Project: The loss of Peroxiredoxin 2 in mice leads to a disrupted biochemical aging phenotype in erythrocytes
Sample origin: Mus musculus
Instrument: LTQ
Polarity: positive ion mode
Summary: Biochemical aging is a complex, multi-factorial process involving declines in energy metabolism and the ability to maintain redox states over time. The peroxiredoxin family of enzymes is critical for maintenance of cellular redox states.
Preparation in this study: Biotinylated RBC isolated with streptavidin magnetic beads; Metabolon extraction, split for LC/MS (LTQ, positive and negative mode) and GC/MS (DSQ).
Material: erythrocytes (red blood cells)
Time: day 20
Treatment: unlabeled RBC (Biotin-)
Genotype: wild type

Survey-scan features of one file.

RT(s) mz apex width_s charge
168 149.0 5.7e4 47 -
168 183.1 2.5e4 11 -
169 270.1 2.1e4 2 -
169 409.9 2.0e4 7 -
169 257.1 1.8e4 3 -
169 252.1 1.4e4 3 -
169 271.1 1.2e4 6 -
169 253.2 1.2e4 5 -
169 426.1 1.2e4 7 -
169 560.2 2.8e4 2 1
169 259.3 1.2e4 4 -
169 340.2 5.1e4 2 -
169 341.3 2.6e4 2 1
169 339.2 2.3e4 2 -
169 243.1 1.1e4 8 -
170 500.1 1.4e4 3 -
170 411.2 5.3e4 5 -
171 388.2 7.9e4 2 1
171 407.2 1.8e4 3 -
171 393.3 1.1e4 3 -
172 401.5 1.5e4 3 -
172 408.4 1.2e4 5 -
172 416.2 1.8e4 2 -
172 230.1 1.7e4 10 -
172 258.1 1.2e4 10 -
173 194.1 3.8e4 14 -
173 211.0 2.9e4 4 -
173 333.1 1.1e4 3 -
174 410.3 2.1e4 4 -
174 274.1 1.3e4 3 -
175 104.2 5.0e4 2 -
175 364.7 3.3e4 2 -
175 229.1 3.2e4 2 -
175 145.1 2.2e4 20 -
175 233.2 2.0e4 3 -
175 273.2 1.9e4 2 -
175 261.3 1.3e4 2 -
176 347.2 2.3e4 1 -
176 348.1 1.7e4 3 1
176 409.2 1.5e4 12 -
176 101.2 1.5e4 38 -
176 415.3 2.3e4 1 -
176 193.2 2.0e4 11 -
176 811.0 1.7e4 9 -
176 278.3 1.4e4 11 -
176 354.2 4.8e4 2 1
176 375.2 1.1e4 3 -
177 486.6 4.1e4 3 -
177 376.9 2.1e4 2 -
177 392.0 1.9e4 3 -
177 426.0 1.8e4 7 -
177 373.2 1.4e4 3 -
177 588.0 1.1e4 2 -
177 637.7 7.7e4 3 1
177 488.0 4.9e4 2 -
177 303.8 3.3e4 2 -
177 266.1 3.2e4 2 -
177 637.0 3.1e4 2 -
177 268.1 2.8e4 3 -
177 379.9 2.5e4 2 -
177 275.5 2.3e4 2 -
177 374.8 2.2e4 2 1
177 414.0 1.8e4 3 -
177 372.3 1.7e4 2 -
177 385.2 1.5e4 3 -
177 377.8 1.3e4 2 -
177 349.7 1.1e4 2 -
178 639.8 5.2e4 3 1
178 275.0 1.9e4 3 -
178 429.5 1.3e4 3 -
178 385.9 1.2e4 3 -
178 359.5 1.0e4 2 -
178 260.2 3.3e4 2 -
178 329.1 1.5e4 5 -
178 354.2 3.7e4 2 -
178 409.9 2.2e4 11 -
178 336.9 1.2e4 5 -
179 409.0 1.3e4 3 -
179 214.0 7.9e4 2 -
179 432.2 7.2e4 2 1
179 219.1 4.2e4 2 -
179 329.7 2.7e4 8 -
179 143.2 2.6e4 35 -
179 216.1 2.3e4 8 -
179 220.1 2.2e4 5 -
179 437.3 1.1e4 3 -
180 142.1 7.3e4 2 -
180 213.1 3.8e4 2 -
180 215.1 2.9e4 18 -
180 328.0 1.1e4 2 -
180 258.1 1.1e4 4 -
180 446.2 7.6e4 2 1
180 144.2 1.4e4 38 -
180 451.2 1.2e4 2 -
181 233.2 1.6e4 11 -
181 515.0 1.1e4 2 1
181 280.1 3.0e4 2 -
181 359.3 1.5e4 2 -
181 460.2 1.4e4 3 1
181 236.1 1.3e4 21 -
181 360.2 1.4e4 2 1
182 113.2 1.2e4 14 -
182 295.2 1.1e4 16 -
183 121.1 3.1e4 13 -
183 411.5 7.0e4 9 1
184 409.3 1.9e4 5 -
185 805.3 1.4e4 5 -
185 347.2 1.4e4 3 -
185 563.1 2.1e4 3 1
185 346.2 1.8e4 4 -
186 411.9 3.5e4 4 -
186 561.1 4.2e4 3 1
186 416.2 2.2e4 2 -
187 476.3 6.3e4 2 1
187 481.4 1.2e4 3 -
187 295.1 1.1e4 7 -
187 118.2 1.9e4 31 -
188 490.2 5.6e4 2 1
188 209.9 8.0e4 4 -
188 227.0 2.9e4 3 -
189 504.3 1.1e4 2 -
189 411.1 4.9e4 3 -
189 412.4 2.3e4 3 -
189 250.2 1.1e4 9 -
190 255.1 4.0e4 3 -
190 561.1 3.7e4 2 1
190 410.7 3.2e4 3 -
190 348.1 2.7e4 2 -
190 325.3 2.7e4 28 1
190 470.6 2.6e4 2 -
190 329.2 1.9e4 6 -
190 248.1 1.8e4 7 -
190 319.0 1.7e4 2 -
190 408.9 1.5e4 11 -
190 281.1 1.5e4 2 -
190 312.4 1.3e4 2 -
190 563.2 1.2e4 2 -
190 332.1 1.2e4 3 -
190 362.1 1.1e4 2 -
191 276.0 8.2e4 2 1
191 632.9 4.1e4 3 1
191 359.3 3.2e4 2 -
191 627.6 3.2e4 2 1
191 262.0 2.9e4 2 -
191 360.3 2.5e4 2 1
191 275.3 2.1e4 3 -
191 156.2 1.5e4 5 -
191 626.9 1.4e4 3 -
191 355.1 1.1e4 3 -
191 454.2 3.7e4 3 -
191 304.2 2.3e4 3 -
192 138.2 3.1e4 4 -
192 271.1 1.5e4 4 -
192 369.3 1.3e4 8 -
192 188.1 3.5e4 9 -
192 558.2 1.8e4 2 1
192 811.1 1.4e4 4 -
192 320.1 1.2e4 3 -
192 408.0 1.2e4 4 -
193 189.1 3.0e4 6 -
193 413.9 1.1e4 3 -
193 172.2 5.8e4 5 -
193 243.1 1.6e4 3 -
193 811.6 1.3e4 5 -
193 460.3 1.2e4 4 -
194 520.3 4.7e4 2 1
194 525.1 1.4e4 3 -
194 226.2 2.6e4 4 -
194 408.5 1.8e4 3 -
195 534.2 5.0e4 2 1
195 810.5 1.3e4 3 -
195 267.1 1.2e4 13 -
195 411.9 4.0e4 6 -
195 441.3 1.2e4 3 -
195 361.2 4.3e4 2 1
196 349.1 1.6e4 2 1
197 295.2 1.8e4 3 -
197 222.1 1.5e4 7 -
197 412.8 1.3e4 8 -
197 336.7 1.2e4 3 -
199 316.2 1.4e4 3 -
199 315.1 1.0e4 6 -
199 560.2 1.3e4 3 1
200 564.3 4.1e4 2 1
200 160.2 2.6e4 35 -
201 578.3 4.2e4 2 1
201 119.1 2.2e4 21 -
201 326.5 1.1e4 8 -
201 805.3 1.7e4 7 -
201 122.2 1.2e4 13 -
201 124.1 8.4e4 22 -
201 409.5 1.9e4 3 -
201 132.2 1.6e4 24 -
202 129.1 4.9e4 35 -
202 104.2 4.6e4 9 -
202 208.1 2.7e4 34 -
202 259.2 1.1e4 12 -
203 411.6 7.6e4 8 -
203 805.7 1.5e4 10 -
203 276.1 1.4e4 2 -
